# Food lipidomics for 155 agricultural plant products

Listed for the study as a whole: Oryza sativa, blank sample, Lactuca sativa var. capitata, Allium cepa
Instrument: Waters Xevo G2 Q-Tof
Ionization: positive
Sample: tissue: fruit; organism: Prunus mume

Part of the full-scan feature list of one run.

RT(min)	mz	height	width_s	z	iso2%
6.77	670.6299	1.4e3	2	-	-
6.77	188.9563	9.3e2	4	-	-
6.77	701.6210	8.3e2	2	-	-
6.78	1470.9525	4.1e2	3	-	-
6.78	552.4195	3.9e2	2	-	-
6.78	1465.9679	1.0e3	1	-	-
6.78	794.6333	4.8e2	5	-	-
6.78	724.6201	3.6e2	3	-	-
6.79	439.3613	6.4e2	3	-	-
6.79	794.5982	3.6e2	3	-	-
6.79	701.6315	7.7e2	3	-	-
6.79	690.5039	7.6e2	4	-	-
6.79	149.9282	5.4e2	2	-	-
6.79	752.6608	4.5e2	6	-	-
6.79	765.6937	3.3e2	5	-	-
6.80	872.5706	1.2e3	2	-	-
6.80	671.6367	1.2e3	5	-	-
6.80	756.5695	6.9e2	2	1	-
6.80	712.6840	5.2e2	1	-	-
6.80	779.5514	3.3e2	3	-	-
6.80	1058.7883	1.2e3	2	-	-
6.80	738.6710	5.2e2	2	-	-
6.80	749.6312	3.9e2	6	-	-
6.81	170.1287	1.3e3	23	-	-
6.81	1057.7916	1.0e3	2	-	-
6.81	638.6141	4.3e2	2	-	-
6.81	1058.8142	1.1e3	2	-	-
6.81	279.1554	4.9e2	3	-	-
6.81	702.6385	4.1e2	3	-	-
6.81	741.6831	3.7e2	2	-	-
6.81	756.5508	1.3e3	3	-	-
6.81	711.6394	1.1e3	4	-	-
6.81	807.5436	8.2e2	5	-	-
6.81	183.1474	4.9e2	2	-	-
6.81	784.5764	4.7e2	4	-	-
6.81	653.6162	4.5e2	2	-	-
6.81	887.7469	4.2e2	4	-	-
6.81	698.6501	3.8e2	3	-	-
6.81	553.4355	3.4e2	3	-	-
6.82	1057.7790	1.2e3	1	-	-
